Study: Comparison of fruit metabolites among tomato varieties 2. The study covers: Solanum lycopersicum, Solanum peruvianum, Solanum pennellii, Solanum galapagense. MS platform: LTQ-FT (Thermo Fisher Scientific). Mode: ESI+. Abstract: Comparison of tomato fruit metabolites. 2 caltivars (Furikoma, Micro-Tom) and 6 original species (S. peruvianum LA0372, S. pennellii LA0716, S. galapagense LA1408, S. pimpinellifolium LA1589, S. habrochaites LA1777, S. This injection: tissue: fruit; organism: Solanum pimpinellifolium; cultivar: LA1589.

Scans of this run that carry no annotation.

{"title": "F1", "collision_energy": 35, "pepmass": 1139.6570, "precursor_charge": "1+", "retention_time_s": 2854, "msms": {"1121.5425": 389, "1111.5808": 27, "1082.5089": 29, "1081.5305": 999, "1053.5618": 31, "1010.5438": 44}}

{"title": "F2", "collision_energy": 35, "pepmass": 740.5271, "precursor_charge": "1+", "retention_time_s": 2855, "msms": {"599.3792": 999}}

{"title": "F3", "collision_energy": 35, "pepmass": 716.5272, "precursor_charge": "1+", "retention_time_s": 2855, "msms": {"575.4310": 999}}

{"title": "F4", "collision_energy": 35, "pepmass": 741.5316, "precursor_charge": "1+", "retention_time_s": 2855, "msms": {"600.6110": 999, "599.9413": 461}}

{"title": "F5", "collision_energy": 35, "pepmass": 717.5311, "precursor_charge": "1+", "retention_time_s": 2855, "msms": {"576.4848": 999, "575.6845": 207}}

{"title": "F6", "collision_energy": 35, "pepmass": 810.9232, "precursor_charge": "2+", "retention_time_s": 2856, "msms": {"1221.5089": 75, "1165.5878": 85, "1164.5157": 172, "1065.4517": 65, "793.2241": 59, "788.4391": 130, "787.8098": 73, "737.4142": 90, "736.5760": 999, "727.6517": 51, "722.6212": 171, "680.9363": 56, "680.0583": 467, "666.0295": 113}}

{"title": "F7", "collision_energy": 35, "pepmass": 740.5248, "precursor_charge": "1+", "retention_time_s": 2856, "msms": {"599.4171": 999}}

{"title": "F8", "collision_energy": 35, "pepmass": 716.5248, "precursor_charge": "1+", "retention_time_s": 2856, "msms": {"575.3900": 999}}

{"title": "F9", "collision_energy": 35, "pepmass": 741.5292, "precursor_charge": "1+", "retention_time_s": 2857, "msms": {"600.4020": 999, "599.5316": 272}}

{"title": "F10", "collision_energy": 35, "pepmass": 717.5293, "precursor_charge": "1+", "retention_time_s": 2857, "msms": {"576.3690": 999}}

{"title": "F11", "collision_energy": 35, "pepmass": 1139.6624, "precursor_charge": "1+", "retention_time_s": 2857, "msms": {"1121.5839": 382, "1111.5906": 32, "1082.5200": 31, "1081.5520": 999, "1053.5219": 30, "1010.5420": 35}}

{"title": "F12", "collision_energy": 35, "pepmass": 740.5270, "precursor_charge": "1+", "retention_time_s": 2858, "msms": {"599.4016": 999}}

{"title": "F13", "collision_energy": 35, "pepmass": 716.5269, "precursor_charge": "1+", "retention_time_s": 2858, "msms": {"575.5159": 999}}

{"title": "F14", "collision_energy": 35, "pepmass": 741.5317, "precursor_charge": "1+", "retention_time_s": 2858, "msms": {"600.4437": 999, "599.4888": 292}}

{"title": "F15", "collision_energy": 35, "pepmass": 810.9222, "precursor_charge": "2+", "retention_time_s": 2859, "msms": {"1221.5609": 113, "1165.5447": 147, "1164.5243": 281, "1065.4359": 109, "793.1260": 113, "788.5709": 137, "787.8823": 195, "736.9938": 765, "736.3737": 999, "727.6827": 114, "722.9822": 143, "722.3069": 124, "680.0504": 879, "666.0426": 224}}

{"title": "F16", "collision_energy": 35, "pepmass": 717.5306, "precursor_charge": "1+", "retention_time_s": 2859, "msms": {"576.3918": 999}}

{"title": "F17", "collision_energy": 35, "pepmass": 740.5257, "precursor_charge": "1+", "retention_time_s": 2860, "msms": {"599.3867": 999}}

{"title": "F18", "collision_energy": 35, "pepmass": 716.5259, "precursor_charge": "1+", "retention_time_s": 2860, "msms": {"575.4332": 999}}

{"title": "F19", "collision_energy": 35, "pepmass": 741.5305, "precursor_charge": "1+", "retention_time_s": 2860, "msms": {"600.4324": 999, "599.4017": 181}}

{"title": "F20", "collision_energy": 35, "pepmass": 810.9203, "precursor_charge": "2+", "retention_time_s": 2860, "msms": {"1222.5588": 45, "1221.4775": 66, "1165.4343": 94, "1164.4524": 181, "1065.4988": 74, "994.3517": 43, "793.1976": 88, "788.0616": 178, "737.3992": 91, "736.5555": 999, "722.6218": 120, "681.0242": 42, "680.0970": 483, "666.0652": 147}}

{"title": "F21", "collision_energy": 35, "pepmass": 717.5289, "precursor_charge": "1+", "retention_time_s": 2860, "msms": {"576.3306": 999}}

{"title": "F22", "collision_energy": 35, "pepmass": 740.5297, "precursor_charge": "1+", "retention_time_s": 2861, "msms": {"599.4335": 999}}

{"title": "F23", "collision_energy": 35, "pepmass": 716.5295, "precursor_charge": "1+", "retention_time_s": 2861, "msms": {"575.4174": 999}}

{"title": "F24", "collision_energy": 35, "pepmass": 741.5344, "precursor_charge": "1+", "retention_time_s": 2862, "msms": {"600.4671": 999, "599.6323": 263}}

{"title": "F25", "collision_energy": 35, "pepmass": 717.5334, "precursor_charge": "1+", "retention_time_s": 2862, "msms": {"576.4557": 999, "575.5919": 177}}

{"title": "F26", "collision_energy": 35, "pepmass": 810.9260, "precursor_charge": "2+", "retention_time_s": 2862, "msms": {"1221.4963": 115, "1165.5996": 146, "1164.4989": 304, "1066.5515": 87, "1065.4739": 115, "994.4042": 71, "793.3391": 166, "788.0656": 267, "736.9594": 907, "736.3235": 999, "722.5910": 308, "680.8127": 104, "679.9974": 873, "666.0016": 268}}

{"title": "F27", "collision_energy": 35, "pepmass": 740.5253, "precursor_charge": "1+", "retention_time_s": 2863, "msms": {"599.3591": 999}}

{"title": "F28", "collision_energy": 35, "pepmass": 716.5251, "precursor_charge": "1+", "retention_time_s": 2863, "msms": {"575.4539": 999}}

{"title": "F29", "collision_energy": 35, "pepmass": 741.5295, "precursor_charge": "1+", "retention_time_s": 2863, "msms": {"600.4717": 999, "599.7097": 204}}

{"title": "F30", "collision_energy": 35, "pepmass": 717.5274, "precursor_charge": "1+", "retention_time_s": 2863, "msms": {"576.4384": 999, "575.5438": 186}}

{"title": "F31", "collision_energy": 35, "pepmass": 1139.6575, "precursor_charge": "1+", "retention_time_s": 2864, "msms": {"1121.5396": 390, "1111.6202": 32, "1082.6383": 33, "1081.5184": 999, "1053.5840": 27, "1010.5588": 44}}

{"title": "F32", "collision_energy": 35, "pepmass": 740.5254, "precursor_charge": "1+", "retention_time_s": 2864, "msms": {"599.3494": 999}}

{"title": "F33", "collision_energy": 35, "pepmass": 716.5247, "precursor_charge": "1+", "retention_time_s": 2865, "msms": {"575.4351": 999}}

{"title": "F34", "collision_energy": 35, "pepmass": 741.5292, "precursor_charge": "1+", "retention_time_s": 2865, "msms": {"600.4572": 999, "599.6293": 352}}

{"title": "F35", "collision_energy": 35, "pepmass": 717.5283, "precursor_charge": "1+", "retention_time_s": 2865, "msms": {"576.3077": 999}}

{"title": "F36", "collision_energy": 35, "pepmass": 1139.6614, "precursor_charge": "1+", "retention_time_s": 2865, "msms": {"1121.5764": 369, "1111.5737": 31, "1082.6226": 33, "1081.5399": 999, "1053.5316": 29, "1010.5186": 37}}

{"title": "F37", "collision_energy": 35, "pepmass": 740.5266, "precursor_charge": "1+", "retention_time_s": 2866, "msms": {"599.3779": 999}}

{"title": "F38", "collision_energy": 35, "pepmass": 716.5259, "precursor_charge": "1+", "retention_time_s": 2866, "msms": {"575.3974": 999}}

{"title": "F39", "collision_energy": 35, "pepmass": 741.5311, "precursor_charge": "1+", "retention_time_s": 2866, "msms": {"600.3466": 999}}

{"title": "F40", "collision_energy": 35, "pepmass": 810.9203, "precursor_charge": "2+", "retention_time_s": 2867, "msms": {"1222.5312": 45, "1221.5281": 59, "1165.5704": 92, "1164.4875": 171, "1065.5098": 69, "994.5768": 54, "793.0583": 67, "788.0681": 161, "737.4304": 105, "736.5639": 999, "722.5355": 114, "680.9855": 40, "680.0417": 448, "666.0615": 121}}

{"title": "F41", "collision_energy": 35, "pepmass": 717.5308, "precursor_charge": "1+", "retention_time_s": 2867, "msms": {"576.4624": 999, "575.6639": 251}}

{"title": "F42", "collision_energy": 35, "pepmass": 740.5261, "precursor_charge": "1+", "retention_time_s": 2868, "msms": {"599.3901": 999}}

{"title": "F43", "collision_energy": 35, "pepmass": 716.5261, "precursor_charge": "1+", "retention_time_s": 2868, "msms": {"575.4227": 999}}

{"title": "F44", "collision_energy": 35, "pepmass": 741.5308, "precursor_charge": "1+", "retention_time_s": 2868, "msms": {"600.4047": 999, "599.4974": 158}}

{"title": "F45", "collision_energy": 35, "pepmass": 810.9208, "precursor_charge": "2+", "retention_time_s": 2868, "msms": {"1165.4614": 75, "1164.4662": 184, "1065.4058": 99, "793.6099": 75, "788.5150": 97, "787.8006": 113, "737.4031": 117, "736.5332": 999, "723.0134": 66, "722.3724": 74, "680.4875": 261, "679.7785": 307, "666.4658": 84, "665.7816": 96}}

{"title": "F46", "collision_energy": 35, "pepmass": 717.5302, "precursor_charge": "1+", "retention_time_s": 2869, "msms": {"576.4616": 999, "575.6882": 191}}

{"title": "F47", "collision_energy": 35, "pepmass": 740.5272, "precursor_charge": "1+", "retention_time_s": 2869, "msms": {"599.4235": 999}}

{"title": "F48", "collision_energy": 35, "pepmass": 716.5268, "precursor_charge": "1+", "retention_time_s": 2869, "msms": {"575.4554": 999}}

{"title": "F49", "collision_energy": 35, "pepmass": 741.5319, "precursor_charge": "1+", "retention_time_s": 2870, "msms": {"600.5146": 999, "599.9131": 575}}

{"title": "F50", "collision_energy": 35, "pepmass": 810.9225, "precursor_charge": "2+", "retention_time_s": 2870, "msms": {"1222.4528": 60, "1221.4631": 92, "1165.5537": 126, "1164.5146": 257, "1065.4712": 107, "793.6218": 72, "792.8818": 58, "788.1916": 295, "736.9952": 632, "736.3636": 999, "722.4573": 163, "680.4915": 290, "679.8476": 500, "666.0087": 213}}

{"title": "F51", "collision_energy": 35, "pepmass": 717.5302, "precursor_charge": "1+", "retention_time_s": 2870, "msms": {"576.3458": 999}}

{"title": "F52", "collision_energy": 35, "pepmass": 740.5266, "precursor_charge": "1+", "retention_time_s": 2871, "msms": {"599.4172": 999}}

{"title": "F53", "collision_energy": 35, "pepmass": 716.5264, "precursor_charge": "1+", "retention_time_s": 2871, "msms": {"575.4070": 999}}

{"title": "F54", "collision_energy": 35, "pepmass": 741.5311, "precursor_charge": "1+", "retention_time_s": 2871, "msms": {"600.4560": 999, "599.4664": 261}}

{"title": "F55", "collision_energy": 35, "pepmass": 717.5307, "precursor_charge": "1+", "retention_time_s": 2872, "msms": {"576.3190": 999}}

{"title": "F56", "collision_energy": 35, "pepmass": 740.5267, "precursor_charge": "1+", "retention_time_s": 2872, "msms": {"599.3578": 999}}

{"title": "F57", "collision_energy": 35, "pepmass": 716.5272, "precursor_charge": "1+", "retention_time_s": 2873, "msms": {"575.4283": 999}}

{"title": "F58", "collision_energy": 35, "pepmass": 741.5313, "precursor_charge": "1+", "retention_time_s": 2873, "msms": {"600.3187": 999}}

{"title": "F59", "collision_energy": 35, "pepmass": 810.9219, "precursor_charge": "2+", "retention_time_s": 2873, "msms": {"1222.5078": 89, "1221.5151": 85, "1165.4594": 185, "1164.4386": 339, "1065.5110": 153, "793.1665": 119, "788.0705": 287, "736.9832": 917, "736.2599": 999, "722.9752": 93, "722.3540": 145, "680.4282": 486, "679.8135": 553, "666.0435": 229}}

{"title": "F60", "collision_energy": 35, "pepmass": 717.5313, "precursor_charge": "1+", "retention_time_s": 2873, "msms": {"576.3234": 999}}

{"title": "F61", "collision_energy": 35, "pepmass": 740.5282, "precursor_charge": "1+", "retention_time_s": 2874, "msms": {"599.4272": 999}}

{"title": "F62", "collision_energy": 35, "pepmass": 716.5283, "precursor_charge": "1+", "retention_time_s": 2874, "msms": {"575.4414": 999}}

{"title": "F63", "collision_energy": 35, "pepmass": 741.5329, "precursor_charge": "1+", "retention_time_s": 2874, "msms": {"600.4225": 999, "599.4250": 205}}

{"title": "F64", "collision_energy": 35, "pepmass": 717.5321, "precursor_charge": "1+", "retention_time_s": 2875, "msms": {"576.5797": 999, "575.8957": 264}}

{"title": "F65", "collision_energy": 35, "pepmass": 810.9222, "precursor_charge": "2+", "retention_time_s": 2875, "msms": {"1221.5852": 80, "1165.5099": 84, "1164.5247": 202, "1065.4182": 89, "793.2061": 90, "788.1048": 191, "737.3750": 98, "736.5633": 999, "727.5665": 51, "722.9998": 105, "722.3035": 82, "680.9795": 61, "680.0635": 522, "666.0193": 163}}

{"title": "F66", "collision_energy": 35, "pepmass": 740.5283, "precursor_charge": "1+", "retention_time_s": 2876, "msms": {"599.4342": 999}}

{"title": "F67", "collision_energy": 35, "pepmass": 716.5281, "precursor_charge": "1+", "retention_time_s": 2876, "msms": {"575.4344": 999}}

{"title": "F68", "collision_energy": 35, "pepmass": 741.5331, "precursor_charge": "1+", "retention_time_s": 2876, "msms": {"600.4455": 999, "599.5654": 191}}

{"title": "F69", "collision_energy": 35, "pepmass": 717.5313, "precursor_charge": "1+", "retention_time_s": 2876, "msms": {"576.5323": 999, "575.5612": 181}}

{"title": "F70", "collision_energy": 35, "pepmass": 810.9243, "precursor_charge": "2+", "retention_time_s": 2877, "msms": {"1222.5558": 79, "1221.5240": 131, "1165.5459": 156, "1164.4971": 279, "1065.3972": 113, "793.6285": 100, "787.9997": 255, "736.9970": 943, "736.3085": 999, "727.7067": 111, "722.5801": 244, "680.8231": 141, "680.0257": 775, "666.0527": 213}}

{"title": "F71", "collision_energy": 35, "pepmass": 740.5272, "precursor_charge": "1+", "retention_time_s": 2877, "msms": {"599.4360": 999}}

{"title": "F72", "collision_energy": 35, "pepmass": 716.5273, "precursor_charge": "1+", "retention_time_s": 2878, "msms": {"575.4441": 999}}

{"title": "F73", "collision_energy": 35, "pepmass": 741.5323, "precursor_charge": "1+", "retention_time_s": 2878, "msms": {"600.4134": 999, "599.4075": 352}}

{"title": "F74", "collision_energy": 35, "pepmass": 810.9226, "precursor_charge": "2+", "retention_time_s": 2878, "msms": {"1221.5498": 84, "1165.4541": 89, "1164.5063": 183, "1066.5527": 42, "1065.4087": 80, "793.8755": 52, "793.1148": 59, "788.1186": 169, "737.4474": 63, "736.5567": 999, "722.5903": 117, "680.5290": 210, "679.8323": 312, "666.0503": 122}}

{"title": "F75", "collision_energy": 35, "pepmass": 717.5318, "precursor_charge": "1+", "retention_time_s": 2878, "msms": {"576.3699": 999}}

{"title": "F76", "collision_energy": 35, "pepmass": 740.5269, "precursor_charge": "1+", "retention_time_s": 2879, "msms": {"599.3539": 999}}

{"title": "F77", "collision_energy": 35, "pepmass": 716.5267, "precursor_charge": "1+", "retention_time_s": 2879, "msms": {"575.3972": 999}}

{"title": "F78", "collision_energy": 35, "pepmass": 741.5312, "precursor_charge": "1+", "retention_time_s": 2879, "msms": {"600.4401": 999, "599.4219": 256}}

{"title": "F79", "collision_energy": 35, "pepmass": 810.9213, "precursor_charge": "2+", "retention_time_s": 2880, "msms": {"1221.6943": 71, "1165.4902": 97, "1164.4958": 163, "1065.3781": 93, "793.6060": 63, "792.6589": 45, "788.1140": 185, "737.3701": 86, "736.5369": 999, "723.0370": 97, "722.3472": 44, "680.5450": 227, "679.8229": 300, "666.0359": 120}}

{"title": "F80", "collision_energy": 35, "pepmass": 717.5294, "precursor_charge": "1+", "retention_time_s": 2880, "msms": {"576.5600": 999, "575.6830": 236}}

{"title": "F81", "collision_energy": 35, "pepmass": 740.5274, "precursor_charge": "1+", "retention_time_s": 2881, "msms": {"599.4590": 999}}

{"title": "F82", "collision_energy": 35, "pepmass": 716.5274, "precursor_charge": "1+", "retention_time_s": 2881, "msms": {"575.4207": 999}}

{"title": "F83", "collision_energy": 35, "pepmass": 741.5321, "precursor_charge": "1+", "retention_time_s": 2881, "msms": {"600.4703": 999, "599.6572": 229}}

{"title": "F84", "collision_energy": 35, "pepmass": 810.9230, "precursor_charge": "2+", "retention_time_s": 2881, "msms": {"1221.5281": 134, "1165.5583": 126, "1164.4977": 261, "1065.4392": 121, "793.1321": 117, "788.5198": 162, "787.8063": 162, "737.0500": 831, "736.3032": 999, "727.7491": 91, "723.2006": 105, "722.3493": 145, "680.0836": 740, "666.0773": 194}}

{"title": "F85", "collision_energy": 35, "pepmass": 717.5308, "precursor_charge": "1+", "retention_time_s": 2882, "msms": {"576.3342": 999}}

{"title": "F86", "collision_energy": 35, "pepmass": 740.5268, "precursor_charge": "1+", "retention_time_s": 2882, "msms": {"599.4155": 999}}

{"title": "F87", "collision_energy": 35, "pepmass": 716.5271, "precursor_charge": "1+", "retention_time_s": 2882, "msms": {"575.3953": 999}}

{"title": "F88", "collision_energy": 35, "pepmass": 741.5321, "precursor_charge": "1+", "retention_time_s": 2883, "msms": {"600.4306": 999, "599.4288": 197}}

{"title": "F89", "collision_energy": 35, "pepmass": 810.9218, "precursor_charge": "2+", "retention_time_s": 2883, "msms": {"1165.4442": 97, "1164.4426": 145, "1065.5095": 87, "801.6718": 46, "793.5824": 46, "788.0683": 193, "737.3908": 119, "736.5499": 999, "727.7014": 77, "723.1407": 47, "722.3589": 58, "680.4683": 267, "679.8018": 240, "665.9633": 112}}

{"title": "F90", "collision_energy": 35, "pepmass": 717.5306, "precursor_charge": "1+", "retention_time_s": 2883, "msms": {"576.3387": 999}}

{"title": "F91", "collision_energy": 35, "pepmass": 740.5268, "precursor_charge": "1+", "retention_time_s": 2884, "msms": {"599.3914": 999}}
